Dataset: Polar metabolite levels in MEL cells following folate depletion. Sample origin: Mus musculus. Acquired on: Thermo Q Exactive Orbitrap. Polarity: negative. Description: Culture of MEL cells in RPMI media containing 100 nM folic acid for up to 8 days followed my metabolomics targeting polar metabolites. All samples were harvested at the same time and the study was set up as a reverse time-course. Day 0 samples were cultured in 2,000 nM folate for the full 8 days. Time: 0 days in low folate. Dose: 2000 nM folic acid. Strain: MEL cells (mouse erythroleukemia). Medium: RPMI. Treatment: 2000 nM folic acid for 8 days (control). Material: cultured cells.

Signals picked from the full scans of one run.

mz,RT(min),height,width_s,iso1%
83.061,1.61,6.8e4,9,-
735.487,1.61,5.3e4,7,-
693.477,1.61,5.2e4,6,-
730.474,1.61,5.2e4,6,-
83.059,1.61,5.0e4,6,-
98.398,1.61,4.7e4,6,-
474.258,1.61,4.5e4,6,-
439.275,1.64,2.2e5,10,-
483.301,1.64,1.2e5,13,-
697.297,1.64,1.1e5,7,-
713.015,1.64,9.6e4,7,-
351.328,1.64,9.5e4,10,-
901.551,1.64,6.7e4,7,-
313.079,1.66,5.1e5,13,-
367.360,1.66,5.0e5,11,23
351.223,1.66,4.5e5,10,19
339.328,1.66,4.4e5,11,25
395.249,1.66,4.2e5,9,18
381.233,1.66,3.6e5,10,17
868.578,1.66,3.5e5,11,48
866.563,1.66,3.3e5,11,36
736.498,1.66,3.1e5,13,42
534.491,1.66,3.1e5,10,-
311.297,1.66,2.8e5,10,-
425.259,1.66,2.5e5,10,-
337.312,1.66,2.4e5,10,-
840.548,1.66,2.1e5,11,49
892.578,1.66,1.9e5,13,41
832.577,1.66,1.9e5,14,42
393.375,1.66,1.9e5,13,-
421.228,1.66,1.8e5,13,-
714.514,1.66,1.7e5,14,36
870.594,1.66,1.7e5,13,54
804.546,1.66,1.7e5,11,52
776.556,1.66,1.7e5,16,-
894.593,1.66,1.6e5,11,40
363.328,1.66,1.3e5,10,-
830.598,1.66,1.2e5,14,44
411.244,1.66,1.2e5,11,-
688.498,1.66,1.2e5,16,-
314.079,1.66,1.1e5,11,-
527.327,1.66,1.1e5,6,-
508.475,1.66,1.1e5,13,-
469.286,1.66,1.0e5,7,-
321.212,1.66,9.8e4,17,-
436.245,1.66,9.7e4,17,-
697.486,1.66,8.2e4,10,-
903.566,1.66,7.6e4,6,-
383.355,1.66,6.1e4,9,-
778.568,1.68,5.5e5,14,44
309.281,1.68,3.8e5,10,23
804.583,1.68,3.6e5,16,46
816.546,1.68,3.5e5,13,48
842.564,1.68,3.5e5,14,47
337.207,1.68,3.2e5,13,22
353.202,1.68,2.9e5,13,26
323.191,1.68,2.6e5,10,-
722.519,1.68,2.4e5,16,47
367.218,1.68,2.1e5,10,-
509.290,1.68,1.9e5,11,-
327.234,1.68,1.8e5,11,-
671.469,1.68,1.8e5,14,39
689.480,1.68,1.6e5,13,61
273.128,1.68,1.6e5,10,-
645.455,1.68,1.3e5,16,-
742.545,1.68,1.3e5,16,-
724.535,1.68,1.1e5,16,-
778.531,1.68,1.1e5,14,-
673.487,1.68,1.1e5,26,-
417.360,1.68,1.1e5,9,-
828.583,1.68,1.1e5,11,-
889.584,1.68,1.1e5,21,-
441.254,1.68,1.0e5,9,-
455.270,1.68,9.5e4,7,-
88.063,1.68,9.4e4,16,-
329.250,1.68,9.0e4,9,-
297.048,1.68,8.7e4,20,-
814.530,1.68,8.3e4,7,-
445.371,1.68,8.2e4,6,-
395.391,1.68,8.0e4,11,-
854.600,1.68,7.8e4,11,-
90.954,1.68,7.7e4,10,-
88.062,1.68,7.6e4,10,-
562.524,1.68,7.6e4,10,-
90.953,1.68,6.2e4,6,-
663.464,1.68,6.0e4,7,-
91.177,1.68,5.3e4,6,-
397.228,1.71,2.8e5,13,-
806.562,1.71,2.6e5,14,42
483.276,1.71,2.1e5,11,-
832.613,1.71,2.1e5,19,51
307.265,1.71,1.5e5,13,-
303.234,1.71,1.5e5,16,-
716.529,1.71,1.3e5,14,-
481.260,1.71,1.2e5,10,-
661.449,1.71,1.1e5,11,-
802.569,1.71,1.1e5,10,-
699.500,1.71,1.0e5,20,69
295.265,1.71,9.4e4,7,-
307.158,1.71,9.4e4,21,-
511.306,1.71,7.2e4,10,-
279.165,1.73,3.9e5,10,18
644.603,1.73,3.0e5,17,49
279.234,1.73,2.5e5,17,-
435.960,1.73,2.5e5,10,-
291.201,1.73,1.6e5,13,-
415.345,1.73,1.4e5,11,-
555.276,1.73,1.2e5,13,-
313.276,1.73,1.2e5,19,-
343.171,1.73,1.1e5,10,-
329.307,1.73,1.1e5,10,-
700.535,1.73,1.0e5,29,-
239.239,1.73,1.0e5,14,-
305.217,1.73,1.0e5,11,-
353.344,1.73,9.8e4,11,-
79.957,1.73,9.3e4,6,-
270.253,1.73,9.1e4,27,-
359.282,1.73,8.3e4,19,-
327.292,1.73,6.8e4,9,-
752.554,1.73,6.5e4,17,-
358.244,1.73,6.4e4,11,-
361.134,1.76,2.6e5,10,-
267.234,1.76,2.6e5,14,-
218.987,1.76,2.2e5,11,-
325.149,1.76,1.6e5,10,-
339.165,1.76,1.5e5,9,-
390.241,1.76,1.3e5,13,-
341.181,1.76,1.1e5,9,-
305.249,1.76,9.9e4,13,-
447.136,1.76,9.7e4,10,-
335.119,1.76,9.3e4,6,-
353.181,1.76,7.2e4,7,-
388.157,1.78,3.1e5,16,24
277.185,1.78,2.7e5,11,-
646.619,1.78,2.7e5,19,46
297.245,1.78,2.5e5,17,33
291.161,1.78,1.8e5,11,-
269.123,1.78,1.6e5,9,-
481.750,1.78,1.6e5,11,-
225.187,1.78,1.5e5,14,-
235.171,1.78,1.2e5,20,-
279.129,1.78,1.1e5,7,-
287.260,1.78,1.1e5,13,-
327.165,1.78,1.1e5,10,-
283.138,1.78,1.1e5,9,-
763.568,1.78,1.0e5,45,-
361.298,1.78,7.5e4,7,-
301.167,1.78,7.2e4,10,-
285.244,1.78,6.6e4,7,-
280.953,1.80,4.4e5,7,-
223.029,1.80,3.6e5,13,-
269.213,1.80,2.8e5,16,-
355.154,1.80,2.8e5,9,-
251.097,1.80,2.7e5,7,-
522.285,1.80,2.5e5,14,32
240.059,1.80,2.5e5,11,-
239.130,1.80,2.5e5,14,-
524.301,1.80,2.5e5,16,25
242.221,1.80,1.7e5,16,-
248.081,1.80,1.7e5,11,-
621.309,1.80,1.7e5,16,35
481.247,1.80,1.6e5,23,-
196.985,1.80,1.4e5,10,-
618.587,1.80,1.2e5,16,-
313.240,1.80,1.1e5,13,-
281.143,1.80,1.0e5,10,-
437.269,1.80,9.3e4,20,-
528.275,1.80,8.9e4,9,-
301.218,1.80,8.5e4,9,-
255.107,1.80,7.4e4,6,-
643.293,1.80,7.1e4,10,-
309.102,1.80,7.1e4,7,-
698.519,1.80,6.6e4,29,-
421.274,1.80,6.3e4,20,-
623.324,1.80,6.2e4,9,-
292.193,1.80,5.5e4,9,-
173.119,1.80,5.0e4,13,-
311.127,1.83,5.5e5,9,-
309.173,1.83,4.5e5,19,20
236.106,1.83,4.0e5,10,-
271.229,1.83,4.0e5,13,16
221.155,1.83,3.8e5,13,-
299.203,1.83,2.6e5,10,-
467.280,1.83,2.3e5,17,27
213.187,1.83,2.0e5,14,-
241.057,1.83,1.8e5,11,-
341.162,1.83,1.5e5,11,-
619.293,1.83,1.5e5,14,-
585.364,1.83,1.4e5,17,-
456.240,1.83,1.3e5,26,52
223.135,1.83,1.1e5,19,-
494.255,1.83,1.0e5,17,-
220.147,1.83,1.0e5,10,-
323.151,1.83,9.2e4,10,-
295.156,1.83,8.8e4,26,-
311.224,1.83,8.0e4,16,-
241.182,1.83,7.8e4,11,-
311.151,1.83,7.6e4,30,-
137.025,1.83,6.9e4,10,-
595.292,1.83,6.6e4,13,-
